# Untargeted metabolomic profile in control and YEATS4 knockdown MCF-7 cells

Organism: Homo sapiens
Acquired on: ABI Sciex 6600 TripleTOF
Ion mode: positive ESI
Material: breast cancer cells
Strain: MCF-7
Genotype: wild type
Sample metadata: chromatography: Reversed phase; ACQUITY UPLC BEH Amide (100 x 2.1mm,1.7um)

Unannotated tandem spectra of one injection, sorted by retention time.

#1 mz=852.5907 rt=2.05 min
BEGIN PEAKS
852.586 Th / 100
184.078 Th / 30
800.568 Th / 15
185.078 Th / 8
456.552 Th / 8
523.039 Th / 8
727.522 Th / 8
732.584 Th / 8
741.474 Th / 8
754.580 Th / 8
END PEAKS

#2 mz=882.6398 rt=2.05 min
BEGIN PEAKS
184.080 Th / 100
858.646 Th / 84
780.597 Th / 10
823.579 Th / 10
838.573 Th / 10
879.952 Th / 10
48.070 Th / 5
75.943 Th / 5
125.002 Th / 5
139.061 Th / 5
END PEAKS

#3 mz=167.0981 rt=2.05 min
BEGIN PEAKS
81.046 Th / 100
122.075 Th / 14
94.067 Th / 7
139.102 Th / 7
54.037 Th / 5
END PEAKS

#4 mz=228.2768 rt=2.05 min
BEGIN PEAKS
81.046 Th / 100
95.089 Th / 17
122.072 Th / 17
55.055 Th / 11
57.070 Th / 11
67.056 Th / 11
70.069 Th / 11
72.035 Th / 11
43.054 Th / 6
54.036 Th / 6
END PEAKS

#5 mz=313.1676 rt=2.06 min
BEGIN PEAKS
136.064 Th / 100
120.087 Th / 61
71.092 Th / 17
91.057 Th / 17
103.021 Th / 17
166.090 Th / 17
296.135 Th / 17
58.028 Th / 9
62.035 Th / 9
81.074 Th / 9
END PEAKS

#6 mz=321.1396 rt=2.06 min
BEGIN PEAKS
120.083 Th / 100
259.056 Th / 67
85.929 Th / 33
103.054 Th / 33
113.094 Th / 33
126.019 Th / 33
131.927 Th / 33
136.066 Th / 33
149.027 Th / 33
178.103 Th / 33
END PEAKS

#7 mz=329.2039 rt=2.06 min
BEGIN PEAKS
98.987 Th / 100
175.000 Th / 7
210.191 Th / 7
254.151 Th / 7
297.289 Th / 7
END PEAKS

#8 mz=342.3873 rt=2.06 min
BEGIN PEAKS
342.389 Th / 100
282.295 Th / 64
99.062 Th / 21
60.046 Th / 14
70.068 Th / 14
56.029 Th / 7
62.061 Th / 7
72.078 Th / 7
83.090 Th / 7
85.103 Th / 7
END PEAKS

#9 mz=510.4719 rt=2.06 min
BEGIN PEAKS
510.474 Th / 100
85.032 Th / 26
210.931 Th / 26
282.293 Th / 26
339.299 Th / 26
342.389 Th / 26
411.387 Th / 26
60.045 Th / 13
69.041 Th / 13
81.074 Th / 13
END PEAKS

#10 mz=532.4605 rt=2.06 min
BEGIN PEAKS
143.026 Th / 100
532.463 Th / 75
329.219 Th / 50
510.478 Th / 50
55.016 Th / 25
72.078 Th / 25
85.876 Th / 25
93.072 Th / 25
97.106 Th / 25
99.122 Th / 25
END PEAKS

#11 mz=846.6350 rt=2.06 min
BEGIN PEAKS
787.499 Th / 100
184.078 Th / 51
452.878 Th / 13
532.453 Th / 13
808.608 Th / 13
63.889 Th / 7
86.098 Th / 7
136.883 Th / 7
143.024 Th / 7
162.957 Th / 7
END PEAKS

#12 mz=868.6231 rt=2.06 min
BEGIN PEAKS
846.589 Th / 100
727.609 Th / 59
108.936 Th / 24
594.397 Th / 24
783.619 Th / 24
787.479 Th / 24
158.001 Th / 12
184.085 Th / 12
186.083 Th / 12
194.779 Th / 12
END PEAKS

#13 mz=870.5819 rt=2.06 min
BEGIN PEAKS
870.576 Th / 100
811.504 Th / 38
727.605 Th / 13
729.601 Th / 13
868.537 Th / 13
184.083 Th / 9
299.754 Th / 9
551.540 Th / 9
868.657 Th / 9
53.918 Th / 4
END PEAKS

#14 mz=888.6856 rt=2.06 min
BEGIN PEAKS
888.678 Th / 100
184.083 Th / 21
870.593 Th / 8
831.625 Th / 3
877.748 Th / 3
68.036 Th / 1
154.977 Th / 1
183.091 Th / 1
185.078 Th / 1
262.058 Th / 1
END PEAKS

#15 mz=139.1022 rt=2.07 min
BEGIN PEAKS
56.965 Th / 100
66.034 Th / 100
81.049 Th / 100
95.029 Th / 100
122.888 Th / 100
41.986 Th / 50
56.051 Th / 50
67.029 Th / 50
68.052 Th / 50
78.009 Th / 50
END PEAKS

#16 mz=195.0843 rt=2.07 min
BEGIN PEAKS
45.037 Th / 100
42.024 Th / 50
43.014 Th / 50
56.054 Th / 50
58.064 Th / 50
70.071 Th / 50
86.064 Th / 50
94.041 Th / 50
98.050 Th / 50
104.011 Th / 50
END PEAKS

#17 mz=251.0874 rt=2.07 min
BEGIN PEAKS
137.049 Th / 100
223.981 Th / 7
67.020 Th / 6
119.039 Th / 5
END PEAKS

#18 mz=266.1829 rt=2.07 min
BEGIN PEAKS
136.069 Th / 100
59.053 Th / 4
87.046 Th / 4
131.039 Th / 4
137.048 Th / 4
END PEAKS

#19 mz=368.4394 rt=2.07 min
BEGIN PEAKS
368.440 Th / 100
136.067 Th / 49
176.156 Th / 24
297.023 Th / 24
48.961 Th / 12
160.085 Th / 12
212.843 Th / 12
241.141 Th / 12
250.274 Th / 12
263.151 Th / 12
END PEAKS

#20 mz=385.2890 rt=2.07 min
BEGIN PEAKS
293.187 Th / 100
117.074 Th / 75
130.053 Th / 75
67.058 Th / 50
71.086 Th / 50
95.086 Th / 50
109.067 Th / 50
119.092 Th / 50
295.212 Th / 50
368.445 Th / 50
END PEAKS

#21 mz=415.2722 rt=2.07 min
BEGIN PEAKS
169.101 Th / 100
141.105 Th / 34
134.084 Th / 30
70.066 Th / 30
86.098 Th / 29
247.178 Th / 26
229.158 Th / 9
282.198 Th / 8
185.128 Th / 7
157.142 Th / 6
END PEAKS

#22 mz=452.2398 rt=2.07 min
BEGIN PEAKS
120.084 Th / 100
169.105 Th / 13
279.182 Th / 13
104.054 Th / 10
146.072 Th / 8
70.068 Th / 5
86.099 Th / 5
132.105 Th / 5
141.110 Th / 5
174.066 Th / 5
END PEAKS

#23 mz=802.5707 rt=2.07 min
BEGIN PEAKS
802.577 Th / 100
743.503 Th / 16
184.079 Th / 15
619.498 Th / 4
50.981 Th / 2
86.103 Th / 2
120.086 Th / 2
146.991 Th / 2
478.339 Th / 2
563.399 Th / 2
END PEAKS

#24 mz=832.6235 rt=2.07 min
BEGIN PEAKS
832.626 Th / 100
184.081 Th / 32
END PEAKS

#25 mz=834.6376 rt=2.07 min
BEGIN PEAKS
834.638 Th / 100
184.079 Th / 32
832.630 Th / 15
END PEAKS

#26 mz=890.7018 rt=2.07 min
BEGIN PEAKS
834.630 Th / 100
184.078 Th / 17
890.702 Th / 11
END PEAKS

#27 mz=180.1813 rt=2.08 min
BEGIN PEAKS
45.035 Th / 100
138.046 Th / 100
55.057 Th / 67
67.055 Th / 67
77.039 Th / 67
82.067 Th / 67
95.038 Th / 67
98.001 Th / 67
107.054 Th / 67
57.067 Th / 33
END PEAKS

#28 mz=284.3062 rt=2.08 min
BEGIN PEAKS
136.067 Th / 100
266.292 Th / 44
89.058 Th / 29
152.062 Th / 29
267.087 Th / 29
44.050 Th / 15
55.057 Th / 15
57.959 Th / 15
65.945 Th / 15
69.068 Th / 15
END PEAKS

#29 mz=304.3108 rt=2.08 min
BEGIN PEAKS
91.057 Th / 100
212.241 Th / 55
304.311 Th / 55
58.066 Th / 41
69.071 Th / 28
96.049 Th / 28
136.069 Th / 28
256.275 Th / 28
47.001 Th / 14
60.047 Th / 14
END PEAKS

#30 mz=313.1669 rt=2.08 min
BEGIN PEAKS
120.084 Th / 100
136.066 Th / 39
57.034 Th / 12
91.058 Th / 12
154.048 Th / 12
166.096 Th / 12
212.245 Th / 12
234.111 Th / 12
250.094 Th / 12
304.299 Th / 12
END PEAKS

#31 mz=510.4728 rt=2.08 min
BEGIN PEAKS
510.477 Th / 100
85.028 Th / 48
339.304 Th / 36
136.069 Th / 24
411.384 Th / 24
58.069 Th / 12
60.084 Th / 12
68.930 Th / 12
81.076 Th / 12
155.010 Th / 12
END PEAKS

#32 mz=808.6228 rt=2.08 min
BEGIN PEAKS
808.620 Th / 100
184.081 Th / 41
END PEAKS

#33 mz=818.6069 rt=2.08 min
BEGIN PEAKS
808.616 Th / 100
184.081 Th / 14
END PEAKS

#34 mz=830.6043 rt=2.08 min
BEGIN PEAKS
830.607 Th / 100
184.079 Th / 13
771.529 Th / 8
818.609 Th / 4
647.532 Th / 2
86.099 Th / 1
625.539 Th / 1
146.981 Th / 1
677.577 Th / 1
770.511 Th / 1
END PEAKS

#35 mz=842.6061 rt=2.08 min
BEGIN PEAKS
830.603 Th / 100
701.583 Th / 55
842.603 Th / 41
771.545 Th / 15
184.081 Th / 11
783.497 Th / 7
END PEAKS

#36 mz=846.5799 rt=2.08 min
BEGIN PEAKS
846.589 Th / 100
787.491 Th / 22
184.078 Th / 19
701.594 Th / 16
842.599 Th / 14
262.062 Th / 5
86.120 Th / 3
162.963 Th / 3
179.950 Th / 3
188.939 Th / 3
END PEAKS

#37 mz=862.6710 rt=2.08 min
BEGIN PEAKS
862.669 Th / 100
184.081 Th / 29
860.669 Th / 6
END PEAKS

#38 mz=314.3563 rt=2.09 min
BEGIN PEAKS
314.358 Th / 100
72.084 Th / 12
90.094 Th / 7
71.089 Th / 5
120.087 Th / 5
121.092 Th / 5
44.967 Th / 2
57.071 Th / 2
61.052 Th / 2
70.070 Th / 2
END PEAKS

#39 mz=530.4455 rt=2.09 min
BEGIN PEAKS
314.358 Th / 100
530.447 Th / 48
85.029 Th / 19
270.332 Th / 19
451.702 Th / 19
70.908 Th / 10
90.094 Th / 10
136.067 Th / 10
159.105 Th / 10
173.214 Th / 10
END PEAKS

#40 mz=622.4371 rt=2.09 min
BEGIN PEAKS
184.075 Th / 100
530.447 Th / 26
593.454 Th / 17
77.099 Th / 9
83.068 Th / 9
92.106 Th / 9
109.105 Th / 9
133.088 Th / 9
144.132 Th / 9
181.904 Th / 9
END PEAKS

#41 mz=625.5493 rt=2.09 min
BEGIN PEAKS
184.083 Th / 100
247.259 Th / 100
339.306 Th / 100
59.995 Th / 50
85.907 Th / 50
121.106 Th / 50
145.084 Th / 50
161.141 Th / 50
203.195 Th / 50
263.111 Th / 50
END PEAKS

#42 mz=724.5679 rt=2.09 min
BEGIN PEAKS
184.079 Th / 100
361.290 Th / 54
364.288 Th / 27
475.784 Th / 27
583.489 Th / 27
625.541 Th / 27
665.456 Th / 27
60.043 Th / 14
68.017 Th / 14
86.099 Th / 14
END PEAKS

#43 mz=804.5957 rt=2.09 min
BEGIN PEAKS
804.591 Th / 100
184.081 Th / 41
794.608 Th / 3
745.511 Th / 2
END PEAKS

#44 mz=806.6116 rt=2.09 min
BEGIN PEAKS
806.605 Th / 100
184.081 Th / 47
804.595 Th / 5
END PEAKS

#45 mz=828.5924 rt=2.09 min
BEGIN PEAKS
806.605 Th / 100
828.590 Th / 20
184.079 Th / 20
END PEAKS

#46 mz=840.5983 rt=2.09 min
BEGIN PEAKS
828.602 Th / 100
699.558 Th / 66
184.079 Th / 19
755.556 Th / 15
769.538 Th / 11
822.601 Th / 11
185.085 Th / 7
415.341 Th / 7
591.190 Th / 7
645.533 Th / 7
END PEAKS

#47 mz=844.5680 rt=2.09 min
BEGIN PEAKS
699.569 Th / 100
785.487 Th / 89
840.624 Th / 89
184.077 Th / 72
703.604 Th / 72
661.550 Th / 36
804.583 Th / 36
147.079 Th / 18
150.024 Th / 18
150.186 Th / 18
END PEAKS

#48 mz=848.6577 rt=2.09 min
BEGIN PEAKS
848.645 Th / 100
184.081 Th / 67
844.577 Th / 24
789.498 Th / 16
575.532 Th / 6
577.533 Th / 6
703.608 Th / 6
785.483 Th / 6
88.912 Th / 3
125.002 Th / 3
END PEAKS

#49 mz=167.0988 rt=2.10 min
BEGIN PEAKS
81.048 Th / 100
122.076 Th / 24
94.068 Th / 9
139.107 Th / 9
54.036 Th / 7
150.063 Th / 5
167.097 Th / 4
END PEAKS

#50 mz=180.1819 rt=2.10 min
BEGIN PEAKS
81.048 Th / 100
45.033 Th / 69
97.994 Th / 43
107.056 Th / 43
57.073 Th / 32
122.074 Th / 32
55.055 Th / 21
70.042 Th / 21
74.029 Th / 21
79.056 Th / 21
END PEAKS

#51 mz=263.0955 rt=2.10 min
BEGIN PEAKS
132.014 Th / 100
174.042 Th / 66
230.260 Th / 45
86.010 Th / 27
158.089 Th / 27
71.091 Th / 18
100.025 Th / 18
130.071 Th / 18
176.059 Th / 18
44.052 Th / 9
END PEAKS

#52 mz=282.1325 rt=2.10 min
BEGIN PEAKS
150.084 Th / 100
96.093 Th / 7
132.085 Th / 7
136.067 Th / 7
END PEAKS

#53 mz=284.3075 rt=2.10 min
BEGIN PEAKS
136.065 Th / 100
266.290 Th / 30
150.084 Th / 23
58.068 Th / 15
44.052 Th / 8
45.036 Th / 8
57.072 Th / 8
57.926 Th / 8
60.085 Th / 8
66.086 Th / 8
END PEAKS

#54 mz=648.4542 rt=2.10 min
BEGIN PEAKS
184.081 Th / 100
136.068 Th / 10
239.280 Th / 6
284.336 Th / 6
END PEAKS

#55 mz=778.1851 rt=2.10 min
BEGIN PEAKS
184.081 Th / 100
END PEAKS

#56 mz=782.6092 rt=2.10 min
BEGIN PEAKS
782.607 Th / 100
184.081 Th / 58
778.574 Th / 3
END PEAKS

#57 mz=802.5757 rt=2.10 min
BEGIN PEAKS
782.607 Th / 100
802.575 Th / 19
184.081 Th / 14
END PEAKS

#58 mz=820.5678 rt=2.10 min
BEGIN PEAKS
802.567 Th / 100
820.571 Th / 100
184.081 Th / 67
761.470 Th / 21
679.600 Th / 15
743.505 Th / 13
619.510 Th / 6
460.840 Th / 4
528.965 Th / 4
END PEAKS

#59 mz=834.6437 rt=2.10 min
BEGIN PEAKS
834.636 Th / 100
184.081 Th / 38
END PEAKS

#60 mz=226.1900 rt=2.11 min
BEGIN PEAKS
55.058 Th / 100
81.070 Th / 92
69.071 Th / 77
95.087 Th / 71
83.090 Th / 49
97.106 Th / 46
57.072 Th / 36
79.057 Th / 36
121.109 Th / 36
67.059 Th / 27
END PEAKS

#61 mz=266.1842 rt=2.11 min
BEGIN PEAKS
136.063 Th / 100
103.042 Th / 4
END PEAKS

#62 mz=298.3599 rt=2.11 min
BEGIN PEAKS
136.065 Th / 100
61.012 Th / 4
97.030 Th / 4
END PEAKS

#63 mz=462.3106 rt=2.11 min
BEGIN PEAKS
133.090 Th / 100
89.062 Th / 75
147.069 Th / 75
341.045 Th / 75
57.034 Th / 50
60.047 Th / 50
73.051 Th / 50
101.062 Th / 50
145.083 Th / 50
177.118 Th / 50
END PEAKS

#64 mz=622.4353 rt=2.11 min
BEGIN PEAKS
184.077 Th / 100
622.438 Th / 40
60.975 Th / 8
86.099 Th / 8
169.181 Th / 8
172.981 Th / 8
189.114 Th / 8
197.240 Th / 8
216.810 Th / 8
296.023 Th / 8
END PEAKS

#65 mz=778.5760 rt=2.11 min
BEGIN PEAKS
778.574 Th / 100
184.081 Th / 60
768.587 Th / 4
END PEAKS

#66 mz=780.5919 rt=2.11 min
BEGIN PEAKS
780.586 Th / 100
184.081 Th / 57
778.570 Th / 5
END PEAKS

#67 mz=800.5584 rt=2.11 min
BEGIN PEAKS
788.641 Th / 100
184.079 Th / 45
741.475 Th / 11
647.527 Th / 7
185.083 Th / 7
END PEAKS

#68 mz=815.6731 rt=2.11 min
BEGIN PEAKS
815.662 Th / 100
184.081 Th / 99
800.644 Th / 76
741.483 Th / 18
185.089 Th / 9
617.497 Th / 9
674.575 Th / 9
772.535 Th / 9
813.047 Th / 9
58.944 Th / 5
END PEAKS

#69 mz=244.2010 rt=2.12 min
BEGIN PEAKS
83.088 Th / 100
69.071 Th / 89
95.089 Th / 88
81.072 Th / 67
97.104 Th / 63
121.104 Th / 58
107.091 Th / 51
180.181 Th / 45
163.152 Th / 41
79.057 Th / 34
END PEAKS

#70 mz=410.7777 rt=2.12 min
BEGIN PEAKS
343.210 Th / 100
42.019 Th / 25
71.007 Th / 25
77.970 Th / 25
83.994 Th / 25
85.988 Th / 25
95.122 Th / 25
120.078 Th / 25
136.068 Th / 25
148.945 Th / 25
END PEAKS

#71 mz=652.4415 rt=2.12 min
BEGIN PEAKS
184.075 Th / 100
650.459 Th / 70
89.063 Th / 35
133.085 Th / 26
635.436 Th / 26
177.114 Th / 18
221.146 Th / 18
265.171 Th / 18
353.228 Th / 18
64.072 Th / 9
END PEAKS

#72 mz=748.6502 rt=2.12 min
BEGIN PEAKS
184.079 Th / 100
185.081 Th / 10
730.574 Th / 9
END PEAKS

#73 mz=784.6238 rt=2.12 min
BEGIN PEAKS
784.616 Th / 100
184.081 Th / 53
END PEAKS

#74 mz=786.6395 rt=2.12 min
BEGIN PEAKS
786.637 Th / 100
184.081 Th / 52
784.624 Th / 12
END PEAKS

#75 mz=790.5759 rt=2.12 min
BEGIN PEAKS
786.633 Th / 100
649.549 Th / 33
184.079 Th / 22
790.580 Th / 6
END PEAKS

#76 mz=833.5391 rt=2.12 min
BEGIN PEAKS
649.545 Th / 100
184.083 Th / 22
790.584 Th / 15
END PEAKS

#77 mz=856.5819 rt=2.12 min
BEGIN PEAKS
856.585 Th / 100
833.629 Th / 28
184.077 Th / 23
758.606 Th / 23
797.566 Th / 23
838.579 Th / 17
185.085 Th / 6
191.923 Th / 6
266.154 Th / 6
321.797 Th / 6
END PEAKS

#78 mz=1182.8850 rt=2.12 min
BEGIN PEAKS
856.622 Th / 100
1182.889 Th / 75
161.077 Th / 50
92.975 Th / 25
155.832 Th / 25
260.297 Th / 25
532.302 Th / 25
600.668 Th / 25
652.712 Th / 25
676.325 Th / 25
END PEAKS

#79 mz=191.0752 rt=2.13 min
BEGIN PEAKS
121.058 Th / 100
94.043 Th / 70
137.051 Th / 43
146.067 Th / 43
118.067 Th / 32
145.082 Th / 32
79.031 Th / 22
116.053 Th / 22
119.038 Th / 22
122.042 Th / 22
END PEAKS

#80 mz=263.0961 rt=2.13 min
BEGIN PEAKS
132.015 Th / 100
86.006 Th / 76
174.045 Th / 49
130.069 Th / 26
176.059 Th / 16
100.026 Th / 12
117.060 Th / 12
118.067 Th / 12
58.998 Th / 8
121.056 Th / 8
END PEAKS

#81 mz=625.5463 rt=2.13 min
BEGIN PEAKS
339.306 Th / 100
107.106 Th / 50
133.093 Th / 50
265.254 Th / 50
341.307 Th / 50
54.981 Th / 25
71.084 Th / 25
79.056 Th / 25
81.077 Th / 25
82.073 Th / 25
END PEAKS

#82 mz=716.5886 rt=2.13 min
BEGIN PEAKS
184.081 Th / 100
575.531 Th / 54
339.303 Th / 4
657.395 Th / 4
END PEAKS

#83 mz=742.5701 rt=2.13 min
BEGIN PEAKS
742.566 Th / 100
184.081 Th / 64
601.533 Th / 52
575.525 Th / 23
716.595 Th / 13
683.500 Th / 6
89.063 Th / 4
443.149 Th / 4
476.327 Th / 4
559.485 Th / 4
END PEAKS

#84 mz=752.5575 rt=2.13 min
BEGIN PEAKS
752.557 Th / 100
184.081 Th / 62
693.471 Th / 5
611.522 Th / 5
END PEAKS

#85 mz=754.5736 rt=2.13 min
BEGIN PEAKS
754.571 Th / 100
184.081 Th / 58
752.557 Th / 6
695.493 Th / 3
END PEAKS

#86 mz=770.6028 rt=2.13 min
BEGIN PEAKS
184.079 Th / 100
625.555 Th / 46
766.562 Th / 10
711.469 Th / 6
629.565 Th / 5
END PEAKS

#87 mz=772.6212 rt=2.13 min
BEGIN PEAKS
772.617 Th / 100
184.081 Th / 60
770.602 Th / 5
END PEAKS

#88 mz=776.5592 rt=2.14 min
BEGIN PEAKS
772.625 Th / 100
184.079 Th / 49
635.524 Th / 8
END PEAKS

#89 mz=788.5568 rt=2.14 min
BEGIN PEAKS
184.081 Th / 100
185.083 Th / 26
776.575 Th / 12
647.531 Th / 11
186.083 Th / 9
END PEAKS

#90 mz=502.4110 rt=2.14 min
BEGIN PEAKS
502.414 Th / 100
85.030 Th / 27
225.893 Th / 27
164.884 Th / 18
182.851 Th / 18
226.281 Th / 18
240.874 Th / 18
313.290 Th / 18
53.068 Th / 9
79.056 Th / 9
END PEAKS

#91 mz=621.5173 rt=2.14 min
BEGIN PEAKS
502.418 Th / 100
621.526 Th / 100
376.050 Th / 50
466.201 Th / 50
604.443 Th / 50
71.983 Th / 25
77.091 Th / 25
85.030 Th / 25
125.949 Th / 25
133.106 Th / 25
END PEAKS

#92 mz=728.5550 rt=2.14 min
BEGIN PEAKS
184.081 Th / 100
728.548 Th / 68
END PEAKS

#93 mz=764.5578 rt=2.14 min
BEGIN PEAKS
758.602 Th / 100
184.081 Th / 29
623.532 Th / 27
END PEAKS

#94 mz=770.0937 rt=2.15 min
BEGIN PEAKS
184.077 Th / 100
623.525 Th / 79
711.454 Th / 25
764.571 Th / 19
628.564 Th / 7
629.569 Th / 7
162.962 Th / 6
476.327 Th / 6
710.495 Th / 6
758.602 Th / 6
END PEAKS

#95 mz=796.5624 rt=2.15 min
BEGIN PEAKS
796.554 Th / 100
737.478 Th / 22
184.081 Th / 6
770.606 Th / 4
655.581 Th / 3
86.100 Th / 2
361.290 Th / 2
162.955 Th / 2
436.347 Th / 1
711.476 Th / 1
END PEAKS

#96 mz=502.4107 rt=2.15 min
BEGIN PEAKS
502.415 Th / 100
85.029 Th / 21
121.106 Th / 14
224.151 Th / 14
225.895 Th / 14
226.091 Th / 14
313.295 Th / 14
60.083 Th / 7
65.073 Th / 7
67.054 Th / 7
END PEAKS

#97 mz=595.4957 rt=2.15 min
BEGIN PEAKS
595.493 Th / 100
502.399 Th / 65
184.081 Th / 32
311.276 Th / 32
50.943 Th / 16
81.070 Th / 16
92.903 Th / 16
93.070 Th / 16
95.086 Th / 16
107.088 Th / 16
END PEAKS

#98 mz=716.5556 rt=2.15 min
BEGIN PEAKS
184.081 Th / 100
716.554 Th / 65
575.532 Th / 41
END PEAKS

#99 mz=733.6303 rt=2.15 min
BEGIN PEAKS
184.081 Th / 100
185.083 Th / 9
END PEAKS

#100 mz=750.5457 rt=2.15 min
BEGIN PEAKS
744.582 Th / 100
184.081 Th / 60
750.550 Th / 10
609.512 Th / 4
END PEAKS

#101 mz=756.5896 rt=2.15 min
BEGIN PEAKS
756.587 Th / 100
184.079 Th / 80
END PEAKS

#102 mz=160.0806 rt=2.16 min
BEGIN PEAKS
60.048 Th / 100
115.059 Th / 100
131.073 Th / 100
133.082 Th / 100
64.010 Th / 50
105.059 Th / 50
106.048 Th / 50
114.048 Th / 50
116.051 Th / 50
119.051 Th / 50
END PEAKS

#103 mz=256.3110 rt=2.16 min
BEGIN PEAKS
230.254 Th / 100
256.312 Th / 68
57.073 Th / 42
60.083 Th / 28
71.087 Th / 28
212.239 Th / 28
45.033 Th / 21
44.049 Th / 14
62.065 Th / 14
236.251 Th / 14
END PEAKS

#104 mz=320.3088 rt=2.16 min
BEGIN PEAKS
228.245 Th / 100
91.060 Th / 99
58.066 Th / 45
256.315 Th / 22
65.039 Th / 11
83.087 Th / 11
96.984 Th / 11
150.053 Th / 11
194.073 Th / 11
205.842 Th / 11
END PEAKS

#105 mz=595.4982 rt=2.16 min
BEGIN PEAKS
595.500 Th / 100
311.259 Th / 75
320.311 Th / 50
64.093 Th / 25
93.077 Th / 25
107.093 Th / 25
131.092 Th / 25
149.022 Th / 25
149.132 Th / 25
150.122 Th / 25
END PEAKS

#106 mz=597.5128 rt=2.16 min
BEGIN PEAKS
597.511 Th / 100
311.276 Th / 46
83.086 Th / 31
313.280 Th / 31
69.078 Th / 15
81.072 Th / 15
81.939 Th / 15
91.057 Th / 15
105.069 Th / 15
107.094 Th / 15
END PEAKS

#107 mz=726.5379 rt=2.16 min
BEGIN PEAKS
726.531 Th / 100
667.462 Th / 28
184.081 Th / 15
543.463 Th / 11
86.100 Th / 4
146.991 Th / 3
585.504 Th / 3
521.483 Th / 2
311.286 Th / 1
439.235 Th / 1
END PEAKS

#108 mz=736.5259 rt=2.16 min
BEGIN PEAKS
595.500 Th / 100
184.077 Th / 25
726.527 Th / 15
186.083 Th / 9
185.081 Th / 8
311.266 Th / 7
END PEAKS

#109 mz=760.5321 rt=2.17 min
BEGIN PEAKS
184.081 Th / 100
185.081 Th / 6
END PEAKS

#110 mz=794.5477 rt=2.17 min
BEGIN PEAKS
184.077 Th / 100
785.613 Th / 77
653.564 Th / 29
146.982 Th / 8
185.085 Th / 8
735.525 Th / 8
186.085 Th / 4
193.768 Th / 4
199.205 Th / 4
216.883 Th / 4
END PEAKS

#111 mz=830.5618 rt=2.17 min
BEGIN PEAKS
794.545 Th / 100
184.083 Th / 60
786.523 Th / 60
624.336 Th / 40
653.578 Th / 40
732.597 Th / 40
735.480 Th / 40
812.559 Th / 40
86.099 Th / 20
104.111 Th / 20
END PEAKS

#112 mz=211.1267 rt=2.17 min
BEGIN PEAKS
81.048 Th / 100
122.074 Th / 63
165.117 Th / 27
139.103 Th / 22
211.128 Th / 19
149.089 Th / 6
107.067 Th / 6
123.083 Th / 5
END PEAKS

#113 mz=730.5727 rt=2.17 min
BEGIN PEAKS
184.081 Th / 100
730.568 Th / 84
END PEAKS

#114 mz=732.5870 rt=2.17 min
BEGIN PEAKS
184.079 Th / 100
732.586 Th / 85
END PEAKS

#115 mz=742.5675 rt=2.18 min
BEGIN PEAKS
732.586 Th / 100
184.081 Th / 38
END PEAKS

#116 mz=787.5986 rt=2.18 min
BEGIN PEAKS
184.079 Th / 100
601.544 Th / 16
185.083 Th / 15
742.521 Th / 8
END PEAKS

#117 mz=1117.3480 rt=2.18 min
BEGIN PEAKS
787.644 Th / 100
1117.349 Th / 85
184.075 Th / 17
752.565 Th / 14
185.083 Th / 7
590.568 Th / 7
726.516 Th / 7
754.575 Th / 7
768.514 Th / 7
778.571 Th / 7
END PEAKS

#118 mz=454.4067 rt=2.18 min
BEGIN PEAKS
85.031 Th / 100
395.335 Th / 40
434.325 Th / 40
81.091 Th / 20
120.860 Th / 20
123.112 Th / 20
146.043 Th / 20
211.104 Th / 20
241.154 Th / 20
243.135 Th / 20
END PEAKS
